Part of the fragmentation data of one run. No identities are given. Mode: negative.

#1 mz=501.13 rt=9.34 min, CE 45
strong (>30%): 501.13
medium (5-30%): 102.74 111.17 118.56 136.47 136.64 141.95 176.37 189.06 216.36 313.57 442.49 461.00

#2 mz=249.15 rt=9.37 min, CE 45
strong (>30%): 107.58 114.82 134.85 183.73 222.41 224.49 243.56 245.76

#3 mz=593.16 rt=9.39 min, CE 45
strong (>30%): 100.57 106.36 134.70 136.92 139.68 173.18 186.19 203.39 211.51 212.31 229.92 256.70 282.86 284.53 441.71 593.16

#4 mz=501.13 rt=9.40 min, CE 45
strong (>30%): 501.13
medium (5-30%): 101.01 160.91 169.84 204.86

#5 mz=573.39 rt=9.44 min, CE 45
strong (>30%): 288.29 424.96 513.37 573.39
medium (5-30%): 102.25 109.32 110.70 114.50 136.69 186.69 194.56 224.97 225.73 242.77 281.23 322.04 402.70 521.14

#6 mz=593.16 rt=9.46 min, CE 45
strong (>30%): 593.16
medium (5-30%): 106.96 108.71 108.72 108.99 118.97 133.56 143.80 154.40 190.21 190.39 252.16 378.57 401.76 403.41 452.50 528.92

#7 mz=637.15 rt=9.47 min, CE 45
strong (>30%): 103.28 112.32 114.17 124.15 125.13 139.11 172.97 184.65 207.13 230.95 263.14 330.84 407.74 452.09 498.50 556.16 568.42

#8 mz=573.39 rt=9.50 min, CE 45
strong (>30%): 112.72 125.56 129.94 144.26 188.66 200.58 206.64 207.10 219.15 223.05 312.49 364.05 385.42 475.78 489.62 513.37 530.06 573.39

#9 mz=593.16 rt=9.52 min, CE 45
strong (>30%): 518.57 593.16
medium (5-30%): 101.85 111.66 113.38 126.90 127.51 148.05 159.68 160.46 163.57 250.33 352.12 400.91

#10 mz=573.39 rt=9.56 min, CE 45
strong (>30%): 100.30 109.33 128.58 218.27 248.50 273.75 277.19 312.96 327.00 354.75 390.34 513.37 560.24

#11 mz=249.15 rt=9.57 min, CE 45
strong (>30%): 101.35 102.54 103.25 112.27 112.43 115.53 168.31 169.07 170.62 170.90 180.00

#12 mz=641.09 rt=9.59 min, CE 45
strong (>30%): 114.29 122.87 144.63 165.19 166.98 177.05 177.37 192.36 248.43 249.41 266.92 320.38 379.66 416.34 490.24 589.69

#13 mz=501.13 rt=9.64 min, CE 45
strong (>30%): 254.42 501.13
medium (5-30%): 114.69 194.50 200.59 223.30 228.53 260.27 263.76 325.24

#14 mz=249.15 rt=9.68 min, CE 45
strong (>30%): 103.87 120.91 131.58 153.06 175.69 178.69 188.65

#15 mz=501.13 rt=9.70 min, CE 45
strong (>30%): 501.13
medium (5-30%): 103.19 119.65 127.16 146.69 178.59 185.77 226.51 250.73 257.80 266.61 272.04 278.88 422.54 426.72 478.15 484.81 498.06

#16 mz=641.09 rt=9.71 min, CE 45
strong (>30%): 100.32 105.56 107.42 122.48 127.93 129.74 134.67 168.62 175.61 202.78 221.79 229.83 265.57 308.66 568.80 597.95

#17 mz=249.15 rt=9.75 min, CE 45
strong (>30%): 152.61 158.54 211.79 221.35 243.45

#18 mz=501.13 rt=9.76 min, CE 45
strong (>30%): 100.14 113.76 114.33 118.07 130.77 132.91 133.36 147.61 150.70 208.03 262.84 318.93 324.85 331.94 491.37 501.13

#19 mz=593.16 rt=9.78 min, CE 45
strong (>30%): 357.05 593.16
medium (5-30%): 119.95 129.97 146.09 190.40 216.69 234.66 246.15 308.64 333.14 357.71 367.93 382.97

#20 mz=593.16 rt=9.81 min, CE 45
strong (>30%): 315.55 593.16
medium (5-30%): 110.09 151.26 159.27 165.87 165.88 183.34 222.46 250.73 252.73 257.31 287.52 330.58 361.27 387.24 411.73

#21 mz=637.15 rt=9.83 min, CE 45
strong (>30%): 106.17 133.52 134.56 159.20 159.63 161.00 186.59 212.83 295.61 307.38 308.18 347.05 365.30 384.50 410.62 426.69 637.15

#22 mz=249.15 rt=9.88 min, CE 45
strong (>30%): 103.00 111.58 114.09 131.03 131.14 136.46 152.75 190.37 216.44

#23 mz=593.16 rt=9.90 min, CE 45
strong (>30%): 129.36 162.13 162.44 208.58 240.20 256.45 414.89 446.23 447.08 458.24 461.12 506.59 587.99 593.16
medium (5-30%): 171.11 181.26 193.13 287.71

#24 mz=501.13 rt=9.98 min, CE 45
strong (>30%): 108.73 111.94 134.38 146.77 152.53 154.54 178.66 219.55 361.07 392.37 428.46 468.23 501.14

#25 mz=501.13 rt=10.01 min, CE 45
strong (>30%): 106.84 107.39 122.64 141.36 171.24 173.22 180.95 331.80 339.77 351.76 422.34 470.92 501.13

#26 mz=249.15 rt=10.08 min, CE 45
strong (>30%): 109.61 112.29 125.42 158.54 160.74 170.10 182.60 200.27 221.62

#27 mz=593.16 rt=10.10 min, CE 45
strong (>30%): 107.17 124.37 134.04 167.61 168.45 202.43 239.60 257.39 274.21 374.99 454.13 484.75 496.47 593.16
medium (5-30%): 103.73 252.03 354.87

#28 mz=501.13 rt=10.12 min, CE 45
strong (>30%): 501.13
medium (5-30%): 166.98 168.28 181.78 183.44 229.25 270.77 276.71 313.54 373.57 385.41 415.03 468.51

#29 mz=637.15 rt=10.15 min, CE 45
strong (>30%): 101.61 103.62 112.09 113.27 123.09 137.88 141.05 145.00 193.88 220.08 270.26 294.09 323.07 367.51 438.57 550.06 594.74 637.15

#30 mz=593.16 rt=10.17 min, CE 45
strong (>30%): 593.16
medium (5-30%): 109.12 122.31 128.11 160.53 178.06 180.26 186.78 187.81 210.52 282.91 332.37 347.44 401.02

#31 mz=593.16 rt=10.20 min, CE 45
strong (>30%): 139.85 191.36 289.26 516.15 593.16
medium (5-30%): 106.13 107.41 191.88 233.58 237.97 247.77 273.72 284.76 321.54 328.78 570.33

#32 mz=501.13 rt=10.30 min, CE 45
strong (>30%): 101.12 102.06 102.42 124.14 169.92 247.15 285.85 294.51 318.78 383.09 416.64 434.34 501.14

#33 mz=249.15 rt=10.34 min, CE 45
strong (>30%): 110.05 111.84 115.95 116.56 128.09 142.99 151.28

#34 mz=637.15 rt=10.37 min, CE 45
strong (>30%): 100.30 101.76 110.44 112.93 113.46 120.34 139.35 158.34 186.03 188.79 249.86 260.58 319.42 427.23 445.88 480.01 491.76

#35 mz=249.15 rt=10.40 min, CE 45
strong (>30%): 126.24 144.80 161.73 176.19 237.64

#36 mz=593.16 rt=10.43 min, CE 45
strong (>30%): 106.84 127.69 132.68 190.06 200.28 204.94 205.16 213.72 213.97 215.98 218.69 255.16 276.15 289.29 593.16

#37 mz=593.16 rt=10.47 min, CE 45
strong (>30%): 101.09 102.92 119.03 120.54 132.68 156.30 160.26 166.67 221.11 229.44 246.28 294.19 364.57 376.98 392.28 454.21 529.14 593.15

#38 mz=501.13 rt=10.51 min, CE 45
strong (>30%): 257.22 501.13
medium (5-30%): 129.44 137.24 165.01 167.90 195.46 195.84 240.56 344.37 419.38 433.14

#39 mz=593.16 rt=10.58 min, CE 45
strong (>30%): 126.82 130.19 138.42 139.25 148.33 179.48 182.73 196.95 232.41 235.69 298.76 332.08 348.31 430.42 463.18 593.16
medium (5-30%): 155.19 155.20

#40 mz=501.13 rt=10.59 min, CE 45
strong (>30%): 501.13
medium (5-30%): 110.01 139.87 170.57 171.09 241.70 261.18 314.56 317.78 329.64 340.61 364.20 433.63

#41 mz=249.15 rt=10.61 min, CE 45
strong (>30%): 108.71 110.71 121.52 122.98 124.08 155.63 163.55 225.67

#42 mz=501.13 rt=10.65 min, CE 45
strong (>30%): 250.44 501.14
medium (5-30%): 101.55 110.04 111.55 125.22 131.61 135.62 159.49 175.63 215.38 218.80 279.51 329.73 343.87 403.65 444.09 492.34

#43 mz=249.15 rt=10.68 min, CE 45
strong (>30%): 102.00 104.46 115.16 119.60 147.45 153.62 158.86 167.67

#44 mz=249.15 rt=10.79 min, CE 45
strong (>30%): 100.87 107.14 107.30 123.29 129.75 138.11 139.66 160.92 178.91 223.31 229.21 239.13 240.38

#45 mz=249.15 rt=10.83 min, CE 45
strong (>30%): 128.07 128.40 144.48 158.30 208.10 221.47 245.43 249.15

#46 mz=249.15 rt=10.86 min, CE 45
strong (>30%): 100.83 115.17 163.75 171.79 184.57

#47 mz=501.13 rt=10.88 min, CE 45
strong (>30%): 121.82 123.89 144.33 177.42 186.90 189.95 190.75 215.75 246.29 263.49 263.50 429.73 501.13

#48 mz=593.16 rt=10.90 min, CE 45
strong (>30%): 101.81 171.13 172.35 179.31 237.70 265.58 293.56 318.23 358.49 519.68 593.16

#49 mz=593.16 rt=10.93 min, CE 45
strong (>30%): 103.05 122.76 138.75 155.76 160.49 170.92 182.12 188.05 262.83 292.69 296.20 298.59 313.26 345.58 374.33 375.62 457.03 593.16

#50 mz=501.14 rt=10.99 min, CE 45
strong (>30%): 106.99 120.62 124.15 204.26 355.29 501.13

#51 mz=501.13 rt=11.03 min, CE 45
strong (>30%): 149.47 501.13
medium (5-30%): 100.36 111.22 118.61 119.39 133.64 135.22 135.63 172.24 250.07 277.08 287.10 345.85

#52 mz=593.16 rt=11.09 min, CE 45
strong (>30%): 139.18 139.61 152.73 156.79 160.90 175.38 182.77 191.09 201.83 227.60 231.77 264.01 349.79 393.51 398.97 455.09 585.56 593.16

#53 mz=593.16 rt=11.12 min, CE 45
strong (>30%): 118.05 145.02 171.88 242.62 249.87 265.31 275.31 315.27 360.95 382.83 424.70 464.60 477.32 593.16

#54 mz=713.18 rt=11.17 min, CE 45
strong (>30%): 102.58 116.06 122.09 139.77 178.91 189.66 191.92 221.55 222.24 272.68 426.52 451.85 580.64 582.97 599.07 698.62 713.18

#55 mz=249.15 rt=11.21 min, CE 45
strong (>30%): 107.72 111.93 159.22 182.90

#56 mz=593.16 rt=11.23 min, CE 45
strong (>30%): 102.60 115.69 115.73 129.45 134.36 166.12 172.87 176.45 191.09 194.75 212.83 213.76 245.09 262.14 262.74 491.37 507.68 593.16

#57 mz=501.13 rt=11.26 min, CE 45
strong (>30%): 162.33 501.13
medium (5-30%): 101.13 102.41 118.48 120.84 126.06 127.66 130.44 130.87 133.96 153.82 241.43 301.01 350.60 358.77 456.44 480.91

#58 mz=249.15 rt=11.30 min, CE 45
strong (>30%): 106.61 118.23 177.85 231.24

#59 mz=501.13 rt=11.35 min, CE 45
strong (>30%): 501.14
medium (5-30%): 104.12 136.29 145.52 152.08 173.79 235.83 247.40 352.29 437.17

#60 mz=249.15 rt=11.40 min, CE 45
strong (>30%): 113.19 131.25 137.09 146.40 156.20 166.09 167.89 249.15

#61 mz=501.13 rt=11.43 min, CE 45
strong (>30%): 323.69 501.13
medium (5-30%): 105.97 108.07 117.23 120.04 126.39 127.83 191.43 205.44 273.96 311.93 407.69 478.76

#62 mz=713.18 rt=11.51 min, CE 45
strong (>30%): 107.06 113.16 113.34 113.66 139.60 145.15 220.29 223.28 279.88 317.13 399.75 501.32 512.34 521.76 648.54 669.19 699.68 713.18

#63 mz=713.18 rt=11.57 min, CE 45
strong (>30%): 100.18 114.71 128.68 128.82 132.92 193.26 197.75 237.45 270.64 278.52 315.38 364.37 375.16 471.20 669.19 713.18

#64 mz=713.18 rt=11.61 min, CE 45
strong (>30%): 111.56 120.04 127.23 135.36 138.03 138.14 147.89 148.71 157.40 246.02 323.19 350.62 532.33 624.23 670.40 713.18

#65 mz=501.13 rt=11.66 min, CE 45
strong (>30%): 102.08 112.75 119.45 121.02 136.14 153.99 171.55 229.18 258.30 273.68 298.23 406.73 415.50 424.75 480.86 501.13
medium (5-30%): 227.55 231.69

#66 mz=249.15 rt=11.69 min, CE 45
strong (>30%): 104.30 106.27 135.05 161.55 188.68 249.15

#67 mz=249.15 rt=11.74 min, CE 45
strong (>30%): 108.53 110.04 119.24 120.31 124.77 130.11 130.50 130.82 163.54 169.20 225.38 227.72

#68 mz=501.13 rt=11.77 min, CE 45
strong (>30%): 122.49 126.63 131.29 158.45 201.25 207.46 244.19 245.62 328.21 349.69 355.99 501.14
medium (5-30%): 111.74 141.53 159.61 170.31

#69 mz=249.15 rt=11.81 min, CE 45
strong (>30%): 107.10 107.81 110.85 118.32 120.27 161.35 175.82 249.15

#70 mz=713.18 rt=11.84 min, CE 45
strong (>30%): 114.33 130.85 142.22 142.80 144.49 159.19 166.81 223.95 231.42 259.70 290.80 351.46 474.41 478.51 490.89 544.74 597.99 713.18

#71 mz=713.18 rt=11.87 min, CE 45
strong (>30%): 103.40 129.74 142.18 166.58 166.82 179.85 193.31 210.08 217.97 250.41 280.23 326.19 345.79 377.18 489.63 558.95 669.19 713.19

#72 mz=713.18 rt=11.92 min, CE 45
strong (>30%): 104.10 104.49 141.76 158.63 161.67 172.31 284.15 300.59 330.23 348.41 364.90 618.65 637.88 701.60 713.18

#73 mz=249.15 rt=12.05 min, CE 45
strong (>30%): 138.24 145.12 192.32 217.20

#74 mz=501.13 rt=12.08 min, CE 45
strong (>30%): 107.96 113.78 117.89 128.11 132.98 142.33 145.05 155.93 224.63 277.06 289.02 290.46 347.34 409.05 434.42 450.02 501.13
medium (5-30%): 162.10

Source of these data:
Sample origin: Hevea spruceana
MS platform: Thermo LTQ XL
Run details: method: negative mode, reversed phase C18; material: latex; sample source: Latex; chromatography: Reversed phase; CERI L-column3 C18 Metal-Free column (100 x 2mm, 2µm)
Data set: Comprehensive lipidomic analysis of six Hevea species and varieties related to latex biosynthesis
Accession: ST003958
